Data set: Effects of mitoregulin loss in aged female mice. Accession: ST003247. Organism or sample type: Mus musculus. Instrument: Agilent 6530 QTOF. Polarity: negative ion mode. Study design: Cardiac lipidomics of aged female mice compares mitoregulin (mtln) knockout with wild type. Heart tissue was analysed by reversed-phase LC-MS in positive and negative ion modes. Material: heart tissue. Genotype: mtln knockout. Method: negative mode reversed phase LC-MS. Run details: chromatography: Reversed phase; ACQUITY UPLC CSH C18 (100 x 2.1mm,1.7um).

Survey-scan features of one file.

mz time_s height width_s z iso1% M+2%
197.8 44 5.5e3 4 - - -
195.8 44 4.9e3 3 - - -
199.8 44 2.8e3 4 - - -
160.8 44 1.4e3 4 - - -
162.8 44 1.3e3 4 - - -
371.0 44 8.0e2 4 - - -
330.0 44 7.7e2 4 - - -
228.1 45 2.2e3 6 - - -
279.0 45 2.2e3 3 - - -
215.0 45 1.7e3 4 - - -
368.1 45 9.5e2 3 - - -
302.1 46 3.8e3 4 1 13 -
380.1 46 3.8e3 4 1 16 -
357.1 46 1.9e3 3 - - -
304.1 46 1.4e3 4 - - -
293.0 46 9.7e2 4 - - -
124.0 47 3.0e4 8 1 3 4
113.0 47 2.1e4 11 1 2 -
130.1 47 6.0e3 10 - - -
243.1 47 1.2e3 11 - - -
391.1 47 8.4e2 6 - - -
267.1 47 7.9e2 10 - - -
211.0 48 5.7e3 9 1 10 23
198.0 48 1.5e3 6 - - -
266.1 48 9.4e2 11 - - -
356.1 48 8.1e3 8 1 16 -
312.1 48 6.2e3 9 1 15 -
134.0 48 2.8e3 9 1 16 -
269.1 48 2.4e3 9 - - -
214.0 48 9.0e2 7 - - -
192.0 48 8.8e2 6 - - -
236.0 48 5.8e2 5 - - -
145.1 49 4.0e3 10 1 10 -
179.1 49 1.9e3 13 - - -
129.0 49 1.6e3 8 - - -
201.0 49 1.2e3 7 - - -
263.0 49 8.8e2 9 - - -
157.0 49 6.3e2 6 - - -
189.1 49 6.0e2 11 - - -
173.0 49 5.8e2 13 - - -
346.2 50 2.5e3 8 1 25 -
169.0 50 2.0e3 12 - - -
187.0 50 6.4e2 9 - - -
103.0 50 5.7e2 11 - - -
343.1 51 7.9e2 11 1 33 -
242.2 53 4.0e3 2 - - -
131.1 53 1.5e3 12 - - -
218.1 53 8.6e2 15 - - -
163.0 53 3.1e3 12 - - -
219.1 53 8.5e2 10 - - -
333.1 53 6.6e2 16 - - -
325.1 54 1.8e3 12 1 26 -
121.0 54 5.9e2 12 - - -
203.1 61 1.1e4 14 1 12 5
162.0 62 9.0e2 13 - - -
339.1 68 3.8e3 13 1 20 11
297.1 68 3.5e3 14 1 22 -
270.2 68 1.4e3 11 - - -
173.1 68 7.6e2 15 - - -
261.1 69 1.3e3 14 - - -
302.1 69 1.2e3 14 - - -
351.1 69 1.1e3 12 - - -
379.1 69 9.8e2 15 - - -
242.2 70 1.3e4 12 1 15 -
388.2 70 7.3e2 21 - - -
309.2 70 2.0e3 14 1 23 -
469.4 70 1.6e3 13 1 32 -
451.2 72 3.0e3 14 1 25 -
269.1 72 7.3e2 18 - - -
293.2 73 4.3e3 13 1 19 12
365.1 73 2.3e3 15 - - -
459.2 74 3.1e4 20 1 23 5
449.2 74 7.8e3 14 1 27 -
475.2 75 1.3e3 13 1 26 -
187.1 75 7.4e2 13 - - -
265.1 75 3.2e3 12 1 16 17
213.1 75 6.9e2 12 - - -
366.1 75 5.8e2 14 - - -
377.3 75 5.7e2 30 - - -
235.2 76 6.2e2 10 - - -
297.2 77 2.1e3 12 1 18 -
431.2 77 6.6e2 12 - - -
243.2 81 8.2e2 6 - - -
467.3 86 6.8e2 16 - - -
293.1 87 4.7e3 17 1 19 -
549.3 87 1.5e3 16 - - -
239.2 88 1.3e3 10 - - -
311.2 89 2.8e3 13 1 22 -
126.9 98 1.0e4 48 - - -
563.3 100 9.2e3 17 1 27 4
481.4 100 2.2e3 18 1 31 -
501.1 100 1.4e3 14 1 33 -
629.0 100 6.5e2 14 - - -
498.4 101 1.2e3 21 - - -
471.3 102 7.4e2 18 - - -
577.1 102 6.7e2 15 - - -
303.2 104 1.5e3 11 - - -
316.7 106 9.0e2 60 - - -
524.3 108 1.6e3 16 1 39 -
613.3 108 1.0e3 17 - - -
